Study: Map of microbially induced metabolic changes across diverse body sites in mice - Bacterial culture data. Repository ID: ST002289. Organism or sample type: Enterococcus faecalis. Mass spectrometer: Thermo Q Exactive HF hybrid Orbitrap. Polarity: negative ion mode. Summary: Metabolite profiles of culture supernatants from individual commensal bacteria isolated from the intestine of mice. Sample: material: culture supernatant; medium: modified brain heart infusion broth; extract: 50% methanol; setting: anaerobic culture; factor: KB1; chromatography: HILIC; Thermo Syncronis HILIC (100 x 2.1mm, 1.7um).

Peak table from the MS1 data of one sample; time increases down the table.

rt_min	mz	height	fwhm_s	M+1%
4.72	218.066	2.6e4	15	-
4.72	88.988	2.2e4	3	-
4.72	124.954	2.1e4	10	-
4.72	317.116	2.1e4	3	-
4.72	280.055	1.9e4	8	-
4.72	172.041	1.9e4	5	-
4.72	277.942	1.3e4	3	-
4.72	127.638	1.2e4	7	-
4.73	128.025	1.1e5	4	-
4.73	128.045	1.0e5	5	11
4.73	128.023	9.4e4	7	-
4.73	148.952	7.3e4	8	-
4.73	169.025	2.6e4	48	-
4.73	314.992	2.2e4	8	-
4.73	125.895	1.6e4	8	-
4.73	356.145	1.5e4	9	-
4.73	151.947	1.3e4	12	-
4.74	375.129	4.7e4	3	-
4.74	214.071	2.0e4	8	-
4.74	129.936	1.3e4	6	-
4.74	94.004	1.1e4	84	-
4.75	71.014	7.1e4	4	-
4.75	260.113	4.4e4	8	-
4.75	265.110	4.3e4	5	-
4.75	249.054	3.9e4	4	-
4.75	564.164	2.6e4	10	-
4.75	246.087	2.4e4	4	-
4.75	63.992	2.1e4	4	-
4.75	199.108	1.9e4	7	-
4.75	233.935	1.5e4	9	-
4.75	172.946	1.5e4	33	-
4.75	348.096	1.1e4	8	-
4.76	406.124	9.5e4	5	21
4.76	312.996	5.0e4	11	-
4.76	362.874	2.6e4	121	-
4.76	197.042	2.5e4	5	-
4.76	340.077	1.9e4	3	-
4.76	189.057	1.8e4	5	-
4.76	428.105	1.8e4	2	-
4.76	281.065	1.5e4	7	-
4.76	182.009	1.4e4	15	-
4.76	266.967	1.4e4	12	-
4.76	464.020	1.1e4	4	-
4.77	318.736	9.9e4	19	-
4.77	425.239	9.5e4	6	23
4.77	235.032	8.1e4	18	-
4.77	273.964	7.9e4	23	-
4.77	213.123	7.2e4	12	-
4.77	373.991	5.1e4	14	-
4.77	135.044	3.6e4	5	-
4.77	227.066	3.4e4	5	-
4.77	396.012	3.3e4	13	-
4.77	261.958	2.0e4	4	-
4.77	245.113	1.8e4	10	-
4.77	288.088	1.6e4	4	-
4.77	252.070	1.4e4	3	-
4.77	272.956	1.2e4	16	-
4.77	257.121	1.2e4	10	-
4.78	244.949	1.4e4	10	-
4.78	359.001	1.4e4	8	-
4.78	197.056	1.3e4	4	-
4.78	385.160	1.2e4	7	-
4.79	224.078	1.2e4	3	-
4.80	227.103	4.6e4	10	-
4.80	211.996	4.2e4	23	-
4.80	552.196	1.9e4	5	-
4.80	375.991	1.2e4	9	-
4.80	225.956	1.1e4	12	-
4.81	165.990	3.1e4	15	-
4.81	216.929	2.8e4	3	-
4.81	295.946	2.7e4	22	-
4.81	373.123	2.2e4	3	-
4.81	137.022	2.1e4	17	-
4.81	314.098	1.8e4	4	-
4.81	386.056	1.6e4	6	-
4.81	217.930	1.5e4	23	-
4.81	243.134	1.4e4	11	-
4.81	292.048	1.3e4	4	-
4.81	191.075	1.2e4	6	-
4.81	151.060	1.2e4	12	-
4.81	185.970	1.2e4	19	-
4.82	256.118	7.7e4	12	-
4.82	117.928	6.7e4	33	-
4.82	185.056	6.5e4	13	-
4.82	338.171	5.2e4	6	-
4.82	220.813	4.1e4	5	-
4.82	467.213	2.3e4	4	-
4.82	290.954	2.3e4	15	-
4.82	157.967	1.7e4	13	-
4.82	183.969	1.3e4	13	-
4.82	245.946	1.2e4	17	-
4.83	197.025	3.4e4	23	-
4.83	401.027	1.3e4	9	-
4.84	185.948	1.7e4	4	-
4.85	248.921	2.2e4	12	-
4.85	144.991	2.2e4	3	-
4.85	196.810	1.5e4	15	-
4.85	287.745	1.2e4	14	-
4.85	112.971	1.1e4	4	-
4.86	347.093	8.8e4	15	10
4.86	292.870	5.6e4	23	-
4.86	222.829	4.6e4	8	-
4.86	130.014	4.6e4	6	-
4.86	229.959	3.6e4	23	-
4.86	174.001	2.4e4	11	-
4.86	207.918	2.3e4	8	-
4.86	308.076	2.0e4	4	-
4.86	129.975	2.0e4	10	-
4.86	161.913	1.9e4	10	-
4.86	312.975	1.8e4	18	-
4.86	226.823	1.6e4	6	-
4.86	128.931	1.5e4	5	-
4.86	317.990	1.5e4	13	-
4.86	309.042	1.4e4	4	-
4.87	89.040	4.8e4	14	-
4.87	224.826	3.7e4	8	-
4.87	114.934	3.5e4	105	-
4.87	101.980	3.5e4	7	-
4.87	261.054	1.8e4	8	-
4.87	278.069	1.6e4	5	-
4.87	228.098	1.6e4	6	-
4.87	119.946	1.2e4	8	-
4.87	293.113	1.2e4	3	-
4.87	307.944	1.2e4	6	-
4.88	184.072	2.8e4	7	-
4.88	68.995	1.4e4	5	-
4.89	387.139	2.2e4	5	-
4.90	201.801	8.1e4	15	-
4.90	244.849	5.1e4	16	-
4.90	246.846	5.0e4	15	-
4.90	193.815	3.9e4	17	-
4.90	369.114	3.6e4	61	-
4.90	271.985	3.5e4	16	-
4.90	366.090	3.0e4	5	-
4.90	187.072	2.6e4	9	-
4.90	68.014	2.4e4	59	-
4.90	332.112	2.1e4	3	-
4.90	256.022	2.0e4	16	-
4.90	264.009	1.6e4	21	-
4.90	278.062	1.4e4	5	-
4.90	300.043	1.1e4	5	-
4.90	316.084	1.1e4	3	-
4.91	128.061	9.5e4	6	-
4.91	344.108	6.7e4	13	-
4.91	300.082	2.5e4	6	-
4.91	128.008	2.3e4	7	-
4.91	328.150	1.7e4	9	-
4.91	227.996	1.1e4	4	-
4.93	160.007	3.0e4	5	-
4.93	197.056	2.2e4	5	-
4.93	322.064	1.5e4	6	-
4.93	372.139	1.2e4	6	-
4.94	283.053	2.6e4	7	-
4.94	273.985	1.8e4	18	-
4.94	118.926	1.7e4	30	-
4.94	285.144	1.4e4	12	-
4.95	89.008	4.9e4	10	-
4.95	125.046	2.5e4	6	-
4.95	127.051	2.2e4	7	-
4.95	248.843	1.5e4	14	-
4.95	267.856	1.3e4	15	-
4.96	218.816	8.9e4	17	-
4.96	220.813	7.6e4	17	-
4.96	305.069	7.3e4	4	11
4.96	142.050	4.6e4	8	-
4.96	195.811	4.3e4	17	-
4.96	74.024	2.2e4	4	-
4.96	311.882	1.6e4	21	-
4.96	317.134	1.4e4	12	-
4.96	340.150	1.2e4	5	-
4.96	246.097	1.2e4	11	-
4.97	271.129	3.6e4	6	-
4.97	222.810	2.4e4	17	-
4.97	231.955	1.4e4	22	-
4.97	215.885	1.2e4	19	-
4.97	117.030	1.2e4	6	-
4.97	113.926	1.2e4	28	-
4.98	128.008	4.2e4	9	-
4.98	175.957	1.4e4	22	-
4.98	331.113	1.2e4	5	-
4.99	249.807	3.9e4	11	-
4.99	345.129	3.3e4	6	-
4.99	118.924	2.0e4	29	-
4.99	213.888	1.8e4	22	-
5.01	241.082	1.1e5	6	10
5.01	374.129	3.5e4	9	-
5.01	185.949	3.2e4	6	-
5.01	159.869	1.9e4	7	-
5.01	235.038	1.6e4	5	-
5.01	324.933	1.3e4	20	-
5.02	373.123	8.5e4	5	-
5.02	319.095	4.0e4	5	-
5.02	456.179	3.2e4	6	21
5.02	275.087	1.8e4	8	-
5.02	181.071	1.8e4	4	-
5.03	246.061	5.0e4	6	-
5.03	180.066	4.9e4	4	-
5.03	226.082	1.6e4	6	-
5.03	232.974	1.4e4	31	-
5.03	168.066	1.2e4	9	-
5.04	223.071	7.3e4	4	8
5.05	336.119	8.4e4	5	20
5.05	257.818	5.8e4	23	-
5.05	132.030	4.2e4	13	-
5.05	181.071	2.3e4	7	-
5.05	326.090	2.3e4	5	-
5.05	419.155	2.2e4	4	22
5.05	380.145	1.9e4	5	-
5.05	242.102	1.7e4	13	-
5.05	278.827	1.4e4	16	-
5.05	386.155	1.2e4	5	-
5.05	353.109	1.1e4	4	-
5.07	249.807	4.7e4	4	-
5.07	159.869	2.9e4	3	-
5.07	375.129	1.7e4	5	-
5.08	230.066	1.3e4	7	-
5.09	144.959	3.1e4	78	-
5.09	220.027	2.0e4	10	-
5.09	230.012	1.4e4	7	-
5.09	201.039	1.4e4	4	-
5.10	170.056	1.1e5	6	6
5.10	187.024	7.8e4	5	7
5.10	89.009	4.6e4	15	-
5.10	381.084	1.8e4	7	-
5.10	375.139	1.1e4	6	-
5.11	184.072	9.7e4	6	7
5.11	228.098	8.6e4	6	10
5.11	455.213	3.2e4	4	17
5.11	185.949	3.0e4	4	-
5.11	259.815	2.0e4	21	-
5.11	108.935	1.8e4	64	-
5.11	267.072	1.8e4	7	-
5.11	434.144	1.4e4	4	-
5.11	126.067	1.3e4	4	-
5.13	255.821	5.8e4	23	-
5.13	249.807	5.0e4	6	-
5.13	495.262	3.4e4	3	-
5.14	174.040	4.3e4	7	-
5.14	324.155	2.0e4	6	-
5.14	258.004	1.9e4	5	-
5.15	218.066	4.9e4	7	-
5.15	112.040	3.6e4	6	-
5.15	185.949	2.6e4	14	-
5.16	89.040	4.3e4	29	-
5.16	275.102	4.1e4	7	-
5.18	176.056	1.6e4	14	-
5.19	167.836	3.6e4	21	-
5.19	259.074	3.0e4	5	-
5.19	562.247	2.6e4	6	32
5.20	134.865	8.4e4	27	-
5.20	102.948	6.7e4	47	-
5.20	200.056	4.2e4	8	-
5.20	169.833	3.5e4	16	-
5.20	284.124	3.2e4	11	-
5.20	257.113	2.8e4	5	-
5.20	136.861	1.6e4	26	-
5.20	290.102	1.5e4	10	-
5.20	169.834	1.3e4	19	-
5.23	171.831	1.2e4	21	-
5.24	170.056	1.1e5	6	5
5.24	157.061	5.5e4	5	-
5.24	455.213	1.6e4	5	-
5.24	182.056	1.4e4	6	-
5.25	190.949	6.8e4	47	-
5.25	89.008	4.2e4	4	-
5.26	374.129	4.5e4	50	-
5.26	192.944	2.3e4	45	-
5.26	575.200	1.5e4	4	-
5.26	185.027	1.4e4	11	-
5.26	262.038	1.1e4	5	-
5.28	222.043	8.5e4	7	-
5.28	310.064	2.8e4	11	-
5.29	111.008	1.9e4	3	-
5.30	129.019	8.5e4	5	-
5.30	231.097	7.8e4	6	-
5.30	85.029	3.1e4	5	-
5.30	278.069	1.8e4	5	-
5.30	146.959	1.6e4	51	-
5.30	227.049	1.3e4	4	-
5.30	192.033	1.2e4	7	-
5.31	162.838	7.4e4	29	-
5.31	136.862	5.3e4	24	-
5.31	92.929	3.3e4	51	-
5.31	101.024	2.6e4	10	-
5.31	143.034	1.3e4	10	-
5.31	258.936	1.3e4	46	-
5.31	187.860	1.3e4	20	-
5.33	225.061	7.5e4	8	7
5.33	148.918	7.3e4	55	-
5.33	215.032	3.2e4	9	-
5.33	269.087	3.1e4	9	-
5.33	164.835	2.0e4	30	-
5.33	356.145	1.9e4	5	-
5.33	263.102	1.4e4	12	-
5.34	254.066	3.0e4	7	10
5.34	161.045	2.6e4	12	-
5.34	226.035	2.4e4	8	-
5.35	164.057	2.0e4	5	-
5.37	356.254	3.9e4	5	26
5.38	90.933	8.5e4	57	-
5.38	625.300	4.9e4	5	24
5.38	264.071	1.7e4	10	-
5.38	277.154	1.2e4	5	-
5.39	227.066	1.2e4	6	-
5.40	273.108	8.3e4	5	10
5.40	135.026	2.8e4	8	-
5.40	136.894	1.8e4	50	-
5.40	113.024	1.8e4	11	-
5.40	157.013	1.6e4	5	-
5.40	137.022	1.3e4	6	-
5.40	239.139	1.2e4	4	-
5.42	296.099	2.2e4	4	-
5.42	304.114	1.9e4	5	-
5.42	250.059	1.8e4	6	-
5.42	217.082	1.7e4	7	-
5.42	260.087	1.5e4	6	26
5.42	172.988	1.3e4	8	-
5.42	299.098	1.3e4	5	-
5.42	114.024	1.2e4	45	-
5.42	110.035	1.2e4	85	-
5.42	372.155	1.2e4	5	-
5.42	321.075	1.1e4	11	-
5.43	194.923	7.0e4	63	-
5.43	196.072	6.2e4	5	-
5.43	291.097	1.8e4	8	-
5.43	282.069	1.6e4	6	-
5.44	201.821	4.9e4	2	-
5.44	463.179	2.2e4	5	-
5.44	178.814	2.0e4	11	-
5.45	345.092	9.0e4	8	12
5.45	171.040	4.2e4	11	-
5.45	225.087	4.0e4	28	-
5.45	269.038	2.7e4	12	-
5.45	102.933	2.4e4	62	-
5.45	161.056	2.3e4	7	-
5.45	505.192	2.0e4	8	33
5.45	560.234	1.6e4	4	-
5.47	118.050	2.4e4	7	-
5.47	629.265	2.1e4	4	-
5.48	344.145	1.9e4	5	-
5.49	199.072	5.2e4	7	8
5.49	226.760	1.4e4	4	-
5.49	208.786	1.3e4	6	-
5.49	148.904	1.2e4	8	-
5.50	203.819	1.1e5	7	-
5.50	270.750	1.0e5	7	-
5.50	356.127	1.0e5	6	17
5.50	274.056	9.5e4	6	9
5.50	222.764	9.3e4	5	-
5.50	268.752	6.8e4	7	-
5.50	224.762	6.4e4	5	-
5.50	305.080	6.3e4	4	13
5.50	180.813	3.5e4	8	-
5.50	328.150	3.4e4	6	11
5.50	220.766	3.2e4	5	-
5.50	180.812	3.2e4	8	-
5.50	272.748	2.7e4	7	-
5.50	204.790	2.6e4	5	-
5.50	206.788	2.1e4	4	-
5.50	296.037	1.2e4	6	-
5.50	171.029	1.1e4	7	-
5.50	146.906	1.1e4	5	-
5.52	176.817	9.3e4	8	-
5.52	160.841	7.9e4	26	-
5.52	265.043	5.6e4	5	-
5.52	183.847	3.8e4	12	-
5.52	208.027	2.1e4	6	-
5.52	290.102	1.9e4	7	-
5.52	287.123	1.5e4	6	-
5.52	203.817	1.4e4	10	-
5.52	189.040	1.3e4	7	-
5.53	277.154	4.2e4	4	17
5.53	185.844	2.2e4	11	-
5.54	139.984	5.0e4	4	-
5.54	341.063	1.7e4	6	-
5.54	395.118	1.4e4	6	-
5.54	290.030	1.1e4	5	-
5.56	390.102	2.2e4	7	17
5.56	324.080	1.8e4	6	-
5.57	311.157	4.4e4	5	12
5.57	270.145	1.5e4	8	-
5.57	388.171	1.4e4	5	-
5.58	174.040	1.1e5	6	6
5.58	174.022	1.9e4	16	-
5.58	526.232	1.7e4	6	25
5.58	260.087	1.5e4	5	-
5.59	196.072	6.7e4	5	-
5.59	194.996	4.4e4	4	-
5.59	282.069	3.1e4	5	-
5.59	250.059	2.3e4	5	-
5.59	304.114	2.3e4	5	-
5.59	299.098	1.8e4	5	-
5.61	209.066	1.2e4	76	-
5.62	375.139	1.3e4	13	-
5.64	126.935	1.1e5	5	-
5.64	128.932	6.9e4	5	-
5.64	259.092	3.2e4	5	-
5.64	82.946	1.8e4	4	-
5.66	320.074	5.7e4	66	8
5.66	157.869	2.8e4	66	13
